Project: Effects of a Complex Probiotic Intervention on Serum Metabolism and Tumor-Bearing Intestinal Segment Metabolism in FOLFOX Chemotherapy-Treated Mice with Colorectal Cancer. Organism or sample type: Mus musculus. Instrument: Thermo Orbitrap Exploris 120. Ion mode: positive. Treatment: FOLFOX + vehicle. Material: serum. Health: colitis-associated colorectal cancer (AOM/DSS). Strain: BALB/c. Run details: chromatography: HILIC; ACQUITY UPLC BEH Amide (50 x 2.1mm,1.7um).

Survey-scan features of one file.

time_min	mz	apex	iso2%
2.42	154.061	9.4e4	-
2.42	223.118	6.6e4	-
2.42	500.179	6.0e4	-
2.42	191.094	5.6e4	-
2.42	191.105	5.0e4	-
2.43	374.254	9.8e5	-
2.43	388.216	3.0e5	-
2.43	326.146	2.2e5	-
2.43	495.297	1.3e5	-
2.43	259.069	1.2e5	-
2.43	155.129	6.7e4	-
2.43	225.207	6.3e4	-
2.43	138.055	5.0e4	-
2.43	193.134	4.8e4	-
2.43	187.097	4.7e4	-
2.43	214.107	4.5e4	-
2.44	229.155	2.4e5	-
2.44	238.094	1.7e5	-
2.44	263.176	1.6e5	-
2.44	158.154	1.4e5	-
2.44	100.112	1.2e5	-
2.44	104.992	1.0e5	-
2.44	224.113	1.0e5	-
2.44	276.049	1.0e5	-
2.44	583.255	6.3e4	-
2.44	281.090	4.9e4	-
2.44	198.051	4.8e4	-
2.45	361.274	2.2e6	-
2.45	621.304	1.8e6	-
2.45	603.293	9.9e5	-
2.45	638.330	7.4e5	-
2.45	386.200	4.7e5	-
2.45	263.103	3.1e5	-
2.45	285.085	1.7e5	-
2.45	288.253	1.6e5	-
2.45	408.181	9.3e4	-
2.45	111.050	7.2e4	-
2.45	160.097	6.6e4	-
2.45	260.076	6.4e4	-
2.45	185.092	5.1e4	-
2.47	304.212	2.7e6	-
2.47	204.123	4.4e5	-
2.47	341.305	2.8e5	-
2.47	151.087	1.5e5	-
2.47	118.123	8.6e4	-
2.47	148.039	7.4e4	-
2.47	162.055	5.4e4	-
2.47	112.052	5.2e4	-
2.47	250.178	4.4e4	-
2.48	83.060	7.7e5	-
2.48	90.091	3.8e5	-
2.48	372.238	2.0e5	-
2.48	187.048	1.4e5	-
2.48	170.129	1.3e5	-
2.48	73.076	6.4e4	-
2.49	337.274	3.0e5	-
2.49	120.102	1.1e5	-
2.49	311.208	7.0e4	-
2.49	153.063	5.2e4	-
2.51	144.982	1.7e5	-
2.51	493.281	7.3e4	-
2.52	300.181	8.4e5	-
2.52	111.051	6.4e4	-
2.53	643.286	2.7e6	-
2.53	659.258	1.7e6	-
2.53	361.274	1.4e6	-
2.53	220.108	9.5e5	-
2.53	227.086	7.9e5	-
2.53	110.071	5.6e5	-
2.53	243.060	5.5e5	-
2.53	645.301	4.5e5	-
2.53	191.085	4.4e5	-
2.53	122.081	4.2e5	-
2.53	165.066	3.2e5	-
2.53	118.086	3.1e5	-
2.53	89.071	2.6e5	-
2.53	163.050	2.2e5	-
2.53	136.062	2.2e5	-
2.53	98.071	1.5e5	-
2.53	216.123	1.5e5	-
2.53	282.191	1.4e5	-
2.53	156.077	1.3e5	-
2.53	473.027	1.3e5	-
2.53	580.357	1.2e5	-
2.53	142.086	1.2e5	-
2.53	82.053	1.1e5	-
2.53	141.139	1.1e5	-
2.53	139.062	1.0e5	-
2.53	238.105	9.5e4	-
2.53	280.103	9.1e4	-
2.53	362.200	8.9e4	-
2.53	168.077	8.7e4	-
2.53	103.087	8.2e4	-
2.53	106.086	7.9e4	-
2.53	115.087	7.9e4	-
2.53	175.985	7.4e4	-
2.53	254.079	6.9e4	-
2.53	506.278	5.5e4	-
2.53	124.051	5.4e4	-
2.53	252.207	5.1e4	-
2.53	113.060	4.5e4	-
2.53	190.107	4.4e4	-
2.54	563.336	2.8e6	-
2.54	360.184	5.4e5	-
2.54	244.154	5.3e5	-
2.54	129.066	4.6e5	-
2.54	256.097	2.7e5	-
2.54	237.098	2.5e5	-
2.54	104.071	2.2e5	-
2.54	205.061	1.5e5	-
2.54	127.050	1.4e5	-
2.54	382.166	1.2e5	-
2.54	315.109	1.1e5	-
2.54	303.112	9.8e4	-
2.54	241.105	9.1e4	-
2.54	246.134	8.5e4	-
2.54	198.124	7.9e4	-
2.54	413.018	6.2e4	-
2.54	105.066	6.1e4	-
2.54	159.113	5.9e4	-
2.54	216.134	5.6e4	-
2.54	249.160	4.9e4	-
2.54	207.077	4.8e4	-
2.54	169.097	4.6e4	-
2.54	189.160	4.6e4	-
2.54	148.063	4.4e4	-
2.55	74.071	6.6e5	-
2.55	127.098	5.8e5	-
2.55	238.165	4.4e5	-
2.55	117.102	6.5e4	-
2.55	211.108	5.4e4	-
2.55	428.992	4.5e4	-
2.57	579.293	1.7e6	-
2.57	192.102	7.0e5	-
2.57	561.321	6.3e5	-
2.57	158.118	5.4e5	-
2.57	194.139	5.3e5	-
2.57	89.035	4.6e5	-
2.57	107.049	2.7e5	-
2.57	172.097	1.9e5	-
2.57	231.091	1.7e5	-
2.57	112.062	1.6e5	-
2.57	326.195	8.1e4	-
2.57	171.113	5.2e4	-
2.57	266.173	4.4e4	-
2.58	345.087	1.9e6	-
2.58	175.119	1.3e6	-
2.58	103.054	5.9e5	-
2.58	619.286	3.6e5	-
2.58	260.053	3.3e5	-
2.58	149.060	3.3e5	-
2.58	131.049	2.8e5	-
2.58	598.307	2.3e5	-
2.58	114.055	2.3e5	-
2.58	375.098	2.1e5	-
2.58	147.113	2.0e5	-
2.58	167.083	1.4e5	-
2.58	302.064	1.4e5	-
2.58	318.058	1.3e5	-
2.58	359.124	1.2e5	-
2.58	191.081	1.0e5	-
2.58	286.088	9.3e4	-
2.58	402.098	8.2e4	-
2.58	302.084	8.1e4	-
2.58	304.061	5.1e4	-
2.59	369.112	6.2e5	-
2.59	264.054	4.5e5	-
2.59	148.114	4.3e5	-
2.59	210.050	3.5e5	-
2.59	391.094	2.5e5	-
2.59	245.060	2.1e5	-
2.59	282.027	1.8e5	-
2.59	286.036	1.4e5	-
2.59	289.011	1.1e5	-
2.59	226.024	1.0e5	-
2.59	429.083	6.4e4	-
2.60	270.202	2.6e6	-
2.60	105.104	6.7e5	-
2.60	105.113	2.9e5	-
2.60	113.163	7.6e4	-
2.60	546.283	6.7e4	-
2.60	612.183	6.4e4	-
2.60	624.236	6.2e4	-
2.60	644.494	5.7e4	-
2.61	243.183	2.2e6	-
2.61	245.180	6.9e5	-
2.61	207.207	5.6e5	-
2.61	335.128	4.0e5	-
2.61	537.320	1.8e5	-
2.61	182.080	5.4e4	-
2.61	585.476	4.4e4	-
2.62	205.097	2.4e6	-
2.62	198.974	5.4e5	-
2.62	100.076	3.6e5	-
2.62	342.170	2.9e5	-
2.62	160.097	2.4e5	-
2.62	345.188	2.4e5	-
2.62	214.948	2.0e5	-
2.62	170.060	1.6e5	-
2.62	146.060	1.6e5	-
